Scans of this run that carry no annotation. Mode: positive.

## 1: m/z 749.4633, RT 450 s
129.0508 4
749.4673 100

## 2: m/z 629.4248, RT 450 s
227.2001 1
397.2003 1
629.4222 100

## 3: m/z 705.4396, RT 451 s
644.0152 7
705.4395 100

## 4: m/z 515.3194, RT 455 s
283.2678 1
315.1642 1
512.4963 1
515.3193 100

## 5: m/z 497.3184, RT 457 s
497.3179 100

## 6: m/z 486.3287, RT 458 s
91.0537 24
133.1020 100
134.1028 31
149.0939 43
265.0828 84

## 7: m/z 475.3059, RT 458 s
472.2916 9
472.7988 4
475.3050 100

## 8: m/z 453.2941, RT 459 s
451.3015 13
453.2914 100

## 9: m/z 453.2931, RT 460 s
450.7816 7
451.3001 13
453.2901 100

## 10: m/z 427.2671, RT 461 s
135.1177 13
427.2681 100

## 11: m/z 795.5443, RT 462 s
795.5446 100

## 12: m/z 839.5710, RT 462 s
839.5703 100

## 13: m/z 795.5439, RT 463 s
795.3846 1
795.5437 100

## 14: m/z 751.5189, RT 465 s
751.3539 1
751.5190 100

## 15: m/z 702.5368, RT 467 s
85.1024 18
89.0601 61
103.0764 100
133.0836 26
147.1011 42
169.1931 19
221.1368 17
258.2502 20
301.2720 19
644.0061 33
702.5327 78

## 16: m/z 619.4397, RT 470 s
125.9913 1
269.9362 1
289.9432 1
290.9271 1
291.9399 1
329.9589 1
331.9538 3
351.9601 2
353.9563 1
393.9711 5
413.9767 3
415.9719 3
455.9883 4
457.9855 1
475.9942 4
477.9908 7
540.0060 20
541.0075 2
558.0172 7
619.4398 100

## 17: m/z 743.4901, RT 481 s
741.4806 8
743.4916 100

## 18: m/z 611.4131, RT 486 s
261.1352 4
608.3793 4
609.3798 4
611.4125 100

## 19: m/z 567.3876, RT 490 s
311.2951 2
567.3881 100

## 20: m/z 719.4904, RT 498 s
284.2623 1
719.4910 100

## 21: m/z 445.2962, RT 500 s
80.9492 10
443.3345 10
445.2932 100

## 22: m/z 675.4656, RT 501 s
80.9487 1
419.2250 1
643.3790 3
644.3934 1
672.4266 2
672.9438 2
673.3981 1
675.4653 100

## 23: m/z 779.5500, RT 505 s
227.1998 5
309.2770 14
559.1368 3
779.5481 100

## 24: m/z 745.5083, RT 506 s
745.5079 100

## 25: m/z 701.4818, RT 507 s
701.4808 100

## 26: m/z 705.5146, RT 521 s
354.0747 3
703.4797 4
705.5116 100

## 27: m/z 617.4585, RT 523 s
125.9925 3
289.9447 5
309.9492 3
311.9480 3
329.9595 3
331.9534 6
333.9496 3
349.9639 3
351.9604 4
373.9657 3
393.9712 15
395.9675 3
413.9763 8
415.9707 12
455.9879 13
457.9851 5
475.9933 14
477.9883 22
540.0066 64
558.0168 23
617.4597 100

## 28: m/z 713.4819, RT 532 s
284.8142 3
713.4814 100

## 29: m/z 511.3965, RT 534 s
184.8898 2
256.2634 14
257.2656 3
283.2630 10
284.2629 2
311.2907 2
511.3972 100

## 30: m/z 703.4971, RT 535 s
312.3010 1
423.1977 1
703.4968 100

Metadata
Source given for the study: Marine Sediment
MS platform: impact
This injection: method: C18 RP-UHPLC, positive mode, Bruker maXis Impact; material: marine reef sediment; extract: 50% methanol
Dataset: SEED Sediment Samples Dec 2018
Tags: Marine Sediment, Reef, Soil
